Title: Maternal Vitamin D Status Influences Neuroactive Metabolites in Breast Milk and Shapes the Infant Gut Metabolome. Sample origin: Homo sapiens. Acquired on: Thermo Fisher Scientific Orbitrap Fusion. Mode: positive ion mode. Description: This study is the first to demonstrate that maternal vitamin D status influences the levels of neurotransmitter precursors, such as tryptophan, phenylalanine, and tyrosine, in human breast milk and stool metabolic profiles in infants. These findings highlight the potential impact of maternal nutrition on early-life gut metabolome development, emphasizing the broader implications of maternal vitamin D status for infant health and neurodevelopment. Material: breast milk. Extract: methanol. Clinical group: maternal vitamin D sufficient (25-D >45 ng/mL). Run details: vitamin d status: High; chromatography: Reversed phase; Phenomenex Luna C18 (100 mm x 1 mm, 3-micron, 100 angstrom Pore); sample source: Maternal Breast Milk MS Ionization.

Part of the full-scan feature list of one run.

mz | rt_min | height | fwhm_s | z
523.8718 | 21.59 | 1.3e4 | 23 | 1
544.2875 | 21.59 | 1.3e4 | 71 | -
305.6913 | 21.64 | 2.1e4 | 52 | -
543.2850 | 21.65 | 3.8e4 | 90 | -
371.3646 | 21.66 | 2.1e4 | 11 | -
197.1536 | 21.68 | 2.4e4 | 18 | -
478.2922 | 21.68 | 1.0e5 | 11 | -
201.1274 | 21.69 | 1.4e4 | 32 | -
253.1798 | 21.72 | 4.0e4 | 14 | 1
371.3671 | 21.72 | 2.1e4 | 9 | -
112.5197 | 21.72 | 1.3e4 | 18 | -
479.2956 | 21.73 | 3.0e4 | 10 | -
399.3578 | 21.75 | 1.5e4 | 12 | -
371.3007 | 21.75 | 9.6e4 | 13 | 1
371.4001 | 21.76 | 1.8e4 | 10 | -
301.2373 | 21.76 | 1.7e4 | 17 | -
371.3502 | 21.76 | 1.4e4 | 9 | -
371.2885 | 21.78 | 1.6e4 | 7 | -
520.3389 | 21.78 | 2.3e4 | 10 | 1
329.2686 | 21.78 | 1.3e4 | 14 | -
112.5196 | 21.78 | 1.2e4 | 5 | -
299.2580 | 21.84 | 3.7e4 | 12 | 1
281.2474 | 21.85 | 2.7e4 | 15 | 1
143.9809 | 21.85 | 1.8e4 | 504 | -
317.2685 | 21.85 | 1.2e4 | 9 | -
165.9829 | 21.86 | 2.8e4 | 15 | -
181.9883 | 21.87 | 1.9e4 | 12 | -
285.1021 | 21.88 | 4.7e4 | 15 | 1
354.1238 | 21.88 | 2.5e4 | 15 | -
371.3661 | 21.89 | 2.6e4 | 7 | -
140.9957 | 21.89 | 1.4e4 | 14 | -
184.9856 | 21.89 | 1.0e5 | 15 | 1
174.9567 | 21.89 | 5.3e4 | 19 | -
295.2267 | 21.89 | 1.9e4 | 15 | -
395.3035 | 21.89 | 1.8e4 | 21 | -
411.0515 | 21.89 | 1.4e4 | 12 | -
316.1207 | 21.89 | 1.2e4 | 14 | -
176.9522 | 21.90 | 1.9e4 | 18 | -
284.1437 | 21.90 | 1.5e4 | 11 | -
298.1325 | 21.90 | 1.2e4 | 11 | -
293.2110 | 21.91 | 7.6e4 | 21 | -
311.2216 | 21.91 | 4.3e4 | 22 | 1
480.2639 | 21.91 | 2.6e4 | 9 | -
309.1259 | 21.91 | 2.5e4 | 10 | -
437.2421 | 21.91 | 2.0e4 | 9 | -
125.9863 | 21.91 | 1.9e4 | 13 | -
140.9913 | 21.91 | 1.6e4 | 415 | -
429.3684 | 21.91 | 1.3e4 | 15 | -
470.4199 | 21.91 | 1.2e4 | 14 | -
392.2539 | 21.92 | 2.1e4 | 9 | -
371.2607 | 21.92 | 1.9e4 | 7 | -
112.5196 | 21.92 | 1.3e4 | 8 | -
326.1288 | 21.92 | 1.3e4 | 15 | -
167.0128 | 21.93 | 2.4e4 | 13 | -
176.9539 | 21.93 | 1.5e4 | 12 | -
294.2144 | 21.94 | 1.4e4 | 9 | -
389.3453 | 21.95 | 4.5e4 | 325 | -
311.1017 | 21.97 | 1.8e4 | 15 | -
315.1193 | 21.97 | 1.3e4 | 11 | -
372.3035 | 21.98 | 2.0e4 | 5 | -
223.9884 | 21.99 | 7.0e4 | 553 | -
219.1955 | 21.99 | 4.6e4 | 11 | 1
195.9935 | 21.99 | 3.1e4 | 558 | -
371.2897 | 22.00 | 2.2e4 | 4 | -
182.9618 | 22.01 | 1.2e4 | 487 | -
371.3005 | 22.02 | 9.7e4 | 10 | -
371.2625 | 22.02 | 2.0e4 | 8 | -
356.1366 | 22.03 | 2.3e4 | 166 | -
255.2318 | 22.05 | 3.8e4 | 13 | -
200.2009 | 22.09 | 2.6e4 | 17 | -
284.9338 | 22.09 | 2.1e4 | 10 | -
251.1277 | 22.09 | 1.7e4 | 10 | -
454.2923 | 22.10 | 2.8e4 | 10 | 1
430.8878 | 22.10 | 1.6e4 | 10 | -
371.3993 | 22.11 | 1.5e4 | 4 | -
187.9596 | 22.11 | 1.2e4 | 35 | -
371.3008 | 22.13 | 9.5e4 | 11 | -
371.2648 | 22.14 | 2.5e4 | 13 | -
284.9108 | 22.15 | 2.3e4 | 29 | -
543.9828 | 22.15 | 2.2e4 | 34 | -
285.9323 | 22.15 | 2.0e4 | 9 | -
306.6910 | 22.16 | 2.4e4 | 32 | -
371.3035 | 22.18 | 5.9e4 | 6 | -
496.3391 | 22.18 | 4.9e4 | 10 | 1
111.5220 | 22.18 | 3.3e4 | 431 | -
371.3399 | 22.18 | 3.0e4 | 5 | -
371.2878 | 22.18 | 1.7e4 | 11 | -
112.5197 | 22.18 | 1.3e4 | 6 | -
211.1693 | 22.19 | 2.8e4 | 33 | -
253.2162 | 22.24 | 1.4e4 | 11 | -
371.2873 | 22.25 | 1.4e4 | 5 | -
372.3022 | 22.27 | 2.0e4 | 7 | -
234.1852 | 22.28 | 1.5e4 | 12 | -
471.2456 | 22.28 | 1.3e4 | 31 | -
246.1615 | 22.30 | 1.7e4 | 104 | -
371.3660 | 22.31 | 2.1e4 | 12 | -
315.1953 | 22.31 | 2.3e4 | 12 | -
371.3367 | 22.33 | 4.7e4 | 7 | -
371.2881 | 22.33 | 1.7e4 | 7 | 3
371.3007 | 22.33 | 1.0e5 | 8 | -
